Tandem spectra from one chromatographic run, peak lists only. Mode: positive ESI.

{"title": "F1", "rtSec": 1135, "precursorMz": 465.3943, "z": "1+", "masses": [265.1599,126.9605,247.1723,134.9865,120.9640,149.0206,321.2104,264.1928,108.9431,320.1778], "heights": [100,40,23,23,17,16,14,14,13,13]}

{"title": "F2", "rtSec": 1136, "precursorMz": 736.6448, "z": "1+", "masses": [575.4343,463.3120,439.3373,719.3456,465.3185,263.1650,437.3205,245.1114,701.4800], "heights": [100,96,77,10,8,7,5,3,2]}

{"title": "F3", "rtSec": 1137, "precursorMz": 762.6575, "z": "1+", "masses": [601.4366,745.4561,463.3213,465.3666,440.3532,439.3193,441.2804,489.3353,727.4664,184.0803], "heights": [100,81,41,37,28,21,20,15,10,8]}

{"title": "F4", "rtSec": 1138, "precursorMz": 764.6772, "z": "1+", "masses": [602.4733,603.4635,746.5675,747.5321,465.3347,464.3615,466.3323,463.3096,601.5067,467.3819], "heights": [100,82,78,63,48,47,44,38,27,23]}

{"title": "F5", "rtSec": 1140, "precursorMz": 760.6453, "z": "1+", "masses": [439.3495,743.3875,287.1100,599.4151,487.3238,269.1811,184.0142,463.3165,313.1674,203.0694], "heights": [100,44,28,26,19,12,4,4,4,4]}

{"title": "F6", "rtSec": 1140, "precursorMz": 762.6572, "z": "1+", "masses": [601.4479,745.4199,463.3209,465.3401,440.3415,441.4300,439.3565,489.3508,287.1388,727.5002], "heights": [100,87,45,40,28,24,22,15,11,11]}

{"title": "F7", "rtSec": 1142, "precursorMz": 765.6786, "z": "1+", "masses": [621.4415,509.3172,461.2960,603.4390,604.5054,439.3028,748.5023,465.3053,313.1986,599.3840], "heights": [100,99,36,16,15,12,11,10,10,9]}

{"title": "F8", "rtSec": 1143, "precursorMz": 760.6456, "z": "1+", "masses": [439.2993,743.4174,287.1523,599.3976,487.2931,269.1630,203.0729,183.9619,313.2131,463.3033], "heights": [100,44,29,25,18,14,4,4,4,4]}

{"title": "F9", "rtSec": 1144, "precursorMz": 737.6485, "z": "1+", "masses": [576.4322,464.3468,440.3430,463.3432,439.3519,575.5694,720.4321,466.3099,263.1354,465.3264], "heights": [100,86,59,48,45,29,12,7,6,5]}

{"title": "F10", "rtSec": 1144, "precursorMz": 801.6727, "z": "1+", "masses": [184.0318,784.4672,660.5284,287.2630,455.2846,463.2328,454.5555,575.5526,301.1441,657.3201], "heights": [100,96,27,26,19,18,16,15,13,11]}

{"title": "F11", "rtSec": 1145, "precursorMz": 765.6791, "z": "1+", "masses": [509.3008,621.4189,461.3101,604.5177,603.5253,439.2903,748.5142,313.2307,599.4233,465.3839], "heights": [100,96,36,16,15,11,10,9,9,9]}

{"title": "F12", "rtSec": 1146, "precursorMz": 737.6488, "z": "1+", "masses": [576.4252,464.3405,440.3423,463.3833,439.3516,575.5125,720.3976,466.3091,263.1287,465.3307], "heights": [100,76,55,41,41,23,11,6,5,3]}

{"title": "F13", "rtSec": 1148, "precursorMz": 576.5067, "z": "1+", "masses": [319.1915,263.1552,320.2180,264.1796,313.2395,245.1670,239.0899,163.0228,314.2212,502.5104], "heights": [100,58,52,31,28,26,25,21,19,18]}

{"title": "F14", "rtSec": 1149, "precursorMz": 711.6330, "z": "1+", "masses": [550.4374,438.3279,440.3239,437.3173,439.3796,549.4446,694.5695,466.3940,412.2435,465.2996], "heights": [100,66,42,40,29,26,14,13,6,6]}

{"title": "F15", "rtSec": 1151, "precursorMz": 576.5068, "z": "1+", "masses": [319.1941,263.1489,320.1926,264.1451,313.1742,245.1348,239.0378,175.1542,501.4696,162.9810], "heights": [100,64,52,33,30,30,29,21,19,18]}

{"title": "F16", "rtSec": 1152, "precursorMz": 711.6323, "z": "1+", "masses": [550.4397,438.3021,437.3055,440.2995,549.4595,694.4124,439.3658,466.3122,465.3247,412.2596], "heights": [100,71,47,40,26,20,20,15,7,7]}

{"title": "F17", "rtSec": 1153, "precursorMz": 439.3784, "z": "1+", "masses": [126.9349,239.0864,108.9722,122.9793,136.9838,151.0327,221.0763,165.0273,125.0114,110.9749], "heights": [100,71,46,27,16,11,11,8,7,6]}

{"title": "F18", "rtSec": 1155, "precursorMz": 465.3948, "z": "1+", "masses": [265.1923,126.9345,247.1665,135.0132,120.9571,148.9922,321.2218,320.1936,108.9789,264.1792], "heights": [100,39,27,23,18,15,15,15,14,13]}

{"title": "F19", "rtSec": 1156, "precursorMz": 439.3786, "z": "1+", "masses": [126.9576,239.0397,108.9584,123.0205,137.0191,151.0020,221.0676,124.9715,165.0552,110.9698], "heights": [100,75,49,31,15,12,10,9,8,6]}

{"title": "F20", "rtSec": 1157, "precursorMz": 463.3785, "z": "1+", "masses": [319.2049,263.1407,126.9251,245.1240,120.9589,201.0852,175.0608,149.0210,135.0116,163.0342], "heights": [100,84,41,38,28,27,26,25,24,23]}

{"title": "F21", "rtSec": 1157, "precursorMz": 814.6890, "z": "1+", "masses": [797.4637,468.3730,469.3784,467.3649,653.4791,183.9745,312.1437,493.5005,311.1827,652.4331], "heights": [100,64,40,39,28,15,15,12,10,10]}

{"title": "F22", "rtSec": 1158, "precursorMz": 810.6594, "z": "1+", "masses": [465.3514,793.5040,184.0788,293.2808,751.2820,649.5636,311.1381,511.4068,648.5647,630.7247], "heights": [100,33,29,16,16,15,12,11,7,5]}

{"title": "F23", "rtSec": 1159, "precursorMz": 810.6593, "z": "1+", "masses": [465.3364,793.5544,649.5629,311.1304,293.2092,184.0623,630.4894,511.4174,489.3586,751.4859], "heights": [100,32,19,17,15,15,12,12,7,7]}

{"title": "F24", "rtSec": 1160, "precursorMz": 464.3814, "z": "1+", "masses": [319.2208,263.1465,320.2256,264.1699,126.9327,245.1635,120.9744,163.0244,134.9957,201.0474], "heights": [100,99,80,66,62,45,35,33,32,32]}

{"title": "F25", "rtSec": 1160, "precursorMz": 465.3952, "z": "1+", "masses": [265.1712,126.9389,247.1800,135.0113,321.2467,149.0354,120.9802,320.2322,264.1188,108.9522], "heights": [100,40,24,22,18,18,16,15,14,13]}

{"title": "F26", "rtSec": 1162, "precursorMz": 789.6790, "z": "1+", "masses": [772.4924,467.3308,468.3470,183.9837,628.5297,287.1332,771.5992,627.4492,488.3284,645.4111], "heights": [100,79,74,49,48,26,25,21,18,16]}

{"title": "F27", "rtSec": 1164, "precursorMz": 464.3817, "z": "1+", "masses": [319.1587,263.1252,320.2006,126.9702,264.1607,245.1642,162.9930,121.0008,148.9782,201.0485], "heights": [100,96,73,53,52,36,35,33,32,31]}

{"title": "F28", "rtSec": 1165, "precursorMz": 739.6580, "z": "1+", "masses": [578.4659,466.3260,465.3680,577.5007,440.3154,441.3607,464.4003,439.3095,442.2971,722.4578], "heights": [100,73,58,46,37,35,26,22,21,18]}

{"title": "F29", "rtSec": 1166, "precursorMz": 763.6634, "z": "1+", "masses": [602.4412,746.4246,464.3397,466.3668,601.5135,463.4027,465.3797,728.5529,490.3086,440.3802], "heights": [100,66,34,32,28,24,21,16,10,7]}

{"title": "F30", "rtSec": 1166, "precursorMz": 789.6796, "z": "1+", "masses": [772.4861,468.3813,467.3576,628.4938,183.9642,287.1300,488.4351,288.1715,645.3917,466.3702], "heights": [100,72,66,36,35,22,16,16,15,14]}

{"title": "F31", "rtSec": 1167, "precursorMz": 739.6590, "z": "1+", "masses": [578.4294,466.3310,465.3996,577.4908,440.3620,441.2901,464.3024,439.3442,442.3055,576.4840], "heights": [100,68,61,49,40,31,24,23,14,14]}

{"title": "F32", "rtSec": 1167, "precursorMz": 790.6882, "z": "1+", "masses": [773.4146,468.3712,646.5317,184.0504,469.4362,534.2999,467.3422,629.5612,533.2882,184.9681], "heights": [100,81,75,65,61,60,49,40,27,22]}

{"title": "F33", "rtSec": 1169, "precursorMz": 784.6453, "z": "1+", "masses": [439.3068,767.5548,293.1028,311.1432,463.2752,623.5263,511.4195,549.6121,725.4760,603.5599], "heights": [100,26,21,17,8,7,6,5,4,3]}

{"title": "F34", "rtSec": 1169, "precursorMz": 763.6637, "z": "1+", "masses": [602.4584,746.4912,464.3996,466.2997,463.3124,465.3354,601.4966,728.5922,490.2333,439.3832], "heights": [100,69,37,27,26,24,21,13,11,8]}

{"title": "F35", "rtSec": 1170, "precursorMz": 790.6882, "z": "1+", "masses": [646.4091,534.3344,184.0744,533.2965,461.4141,645.4237,352.3202,462.4065,773.5502,468.0630], "heights": [100,68,57,26,23,23,22,21,21,21]}

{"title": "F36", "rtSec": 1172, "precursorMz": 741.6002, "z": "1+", "masses": [485.3284,597.3794,461.3186,575.4349,579.4507,463.3066,466.3653,439.3539,467.3333,578.4348], "heights": [100,99,37,24,18,17,12,12,12,8]}

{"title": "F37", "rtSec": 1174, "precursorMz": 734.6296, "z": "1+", "masses": [573.5687,717.5834,463.4293,437.2635,439.2945,184.0068,461.3217,699.4950,261.2550,461.8831], "heights": [100,65,59,42,33,20,17,15,8,6]}

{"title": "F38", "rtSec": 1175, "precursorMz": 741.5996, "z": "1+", "masses": [485.2822,597.4125,461.2877,575.4113,579.4871,463.3043,439.3033,466.3567,467.3714,578.4889], "heights": [100,92,39,29,15,15,15,13,12,8]}

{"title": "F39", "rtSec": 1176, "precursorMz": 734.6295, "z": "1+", "masses": [573.4102,463.3444,717.5639,439.4132,437.3425,184.0984,461.3826,465.5305,699.4315,716.8716], "heights": [100,57,55,37,33,24,14,10,8,5]}

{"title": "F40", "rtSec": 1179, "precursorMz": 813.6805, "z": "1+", "masses": [468.3227,467.3048,796.4518,652.4416,311.1529,312.2073,294.3045,293.1513,512.2482,466.3848], "heights": [100,78,41,23,21,21,15,10,9,8]}

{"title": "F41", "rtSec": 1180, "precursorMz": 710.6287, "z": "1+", "masses": [549.4440,437.3790,439.3032,465.4466,693.5613,411.3818], "heights": [100,93,72,13,12,10]}

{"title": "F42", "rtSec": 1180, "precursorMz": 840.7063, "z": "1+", "masses": [823.5338,573.4503,822.6105,547.3939,494.3885,543.3752,805.6360,569.3530,493.3464,599.4266], "heights": [100,19,17,15,13,12,11,10,10,10]}

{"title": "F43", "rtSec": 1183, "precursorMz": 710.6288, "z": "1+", "masses": [549.3722,437.3084,439.3050,465.3842,693.4272,411.2747,549.9720], "heights": [100,82,65,22,16,11,3]}

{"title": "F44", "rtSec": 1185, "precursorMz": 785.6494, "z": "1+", "masses": [440.3140,439.3588,768.4868,624.5559,311.1942,512.3690,312.1706,293.1555,294.1937,511.2295], "heights": [100,73,37,24,20,16,13,12,8,6]}

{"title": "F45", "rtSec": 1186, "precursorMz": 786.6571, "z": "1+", "masses": [183.9808,465.3199,769.6511,439.3097,769.0589,513.4118,313.3460,625.5399,441.3929,440.2897], "heights": [100,96,87,70,40,40,32,31,22,17]}

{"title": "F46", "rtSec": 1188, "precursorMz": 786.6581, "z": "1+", "masses": [769.5620,183.9802,465.2642,439.3037,440.3846,513.4053,751.3674,625.5908,487.5239,768.5263], "heights": [100,57,52,47,37,31,25,22,19,12]}

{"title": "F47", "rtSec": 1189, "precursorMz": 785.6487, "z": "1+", "masses": [440.3106,768.4322,439.2505,512.3896,624.5201,311.0971,293.3654,201.1587,463.1893,269.1963], "heights": [100,32,25,20,17,13,10,8,8,7]}

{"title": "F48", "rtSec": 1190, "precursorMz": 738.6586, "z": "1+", "masses": [577.4420,465.3324,439.3081,464.3686,440.3955,721.4667,576.4443,441.3473,463.3854,467.3060], "heights": [100,93,47,18,14,11,9,7,6,3]}

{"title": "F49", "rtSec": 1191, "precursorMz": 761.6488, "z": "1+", "masses": [439.4111,440.4113,184.0036,600.3580,744.3627,287.1680,463.3504,288.1121,488.1115,487.2386], "heights": [100,65,39,38,34,25,16,16,14,14]}

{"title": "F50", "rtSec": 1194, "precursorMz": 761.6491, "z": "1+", "masses": [440.3015,744.7092,439.2859,600.6548,184.0614,744.0632,287.2634,288.0716,670.5650,269.2350], "heights": [100,41,41,40,31,22,15,13,12,11]}

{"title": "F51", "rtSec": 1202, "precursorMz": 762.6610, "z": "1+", "masses": [745.4001,601.4412,465.3796,184.0537,463.5083,744.5877,727.4609,487.4190,440.3031,201.1436], "heights": [100,86,65,59,35,20,20,12,10,10]}

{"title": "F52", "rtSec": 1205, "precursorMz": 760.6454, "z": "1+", "masses": [439.1488,743.4271,599.4908,183.9526,287.0646,487.4297,493.4399,185.0525,259.0733,507.7298], "heights": [100,42,36,29,20,17,11,11,11,7]}

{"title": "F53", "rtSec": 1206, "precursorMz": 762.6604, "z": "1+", "masses": [601.3977,745.6179,465.4003,727.8327,479.1970,440.3961,183.9792,573.2347,270.9966,200.9738], "heights": [100,87,79,49,45,44,40,22,20,20]}

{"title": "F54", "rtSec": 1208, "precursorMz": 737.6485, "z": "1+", "masses": [576.5561,464.3787,440.2063,463.4644,439.3154,575.5898,720.5452,440.7947,586.1528], "heights": [100,96,56,40,31,21,9,9,8]}

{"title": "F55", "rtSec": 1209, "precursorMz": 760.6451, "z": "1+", "masses": [439.2755,743.4995,287.2255,599.4537,487.1891,269.2225,725.8151,184.0888,227.2445,203.1880], "heights": [100,71,41,26,22,14,12,8,6,3]}

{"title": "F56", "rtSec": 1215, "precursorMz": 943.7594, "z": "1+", "masses": [598.4365,926.8763,597.4569,624.4935,648.5663,665.6555,687.6345,293.0620,621.2819,283.9111], "heights": [100,100,51,33,26,23,13,12,11,10]}

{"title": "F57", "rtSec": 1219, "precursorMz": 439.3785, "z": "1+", "masses": [126.9242,239.0154,108.9438,122.9710,136.9749,221.0923,150.9549,110.9594,124.9563,165.0693], "heights": [100,81,48,27,20,11,9,7,7,6]}

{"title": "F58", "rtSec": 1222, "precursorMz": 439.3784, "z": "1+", "masses": [126.9384,239.0478,108.9145,122.9711,136.9817,150.9757,221.1893,124.9360,164.9535,111.0289], "heights": [100,75,49,27,18,10,9,7,6,6]}

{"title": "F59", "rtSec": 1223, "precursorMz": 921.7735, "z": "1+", "masses": [575.4536,903.5411,904.5593,599.4539,576.4453,623.4302,600.4459,574.4761,624.4924,601.4417], "heights": [100,94,87,60,42,31,31,20,18,17]}

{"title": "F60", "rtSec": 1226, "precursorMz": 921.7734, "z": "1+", "masses": [904.6219,903.6428,575.4531,599.4547,576.4871,600.4426,623.4426,574.4765,624.4899,573.4543], "heights": [100,99,94,54,48,35,30,22,19,17]}

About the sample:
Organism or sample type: Mus musculus
Mass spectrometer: LTQ-FT Thermo Scientific
Preparation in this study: Lipid droplets isolated from mouse liver, lipids extracted, diluted 1:50 for TG and 1:3 for phospholipids; reverse-phase C18 UHPLC (Hypersil GOLD) with positive ESI on LTQ-FT Ultra.
This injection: genotype: wild type; treatment: fed normal chow diet; material: hepatocyte lipid droplets; method: phospholipid positive mode LC-MS, FT-ICR
Project: MetaboLights MTBLS26 - GNPS Lipidomic analysis of lipid droplets from murine hepatocytes reveals distinct signatures for nutritional stress.
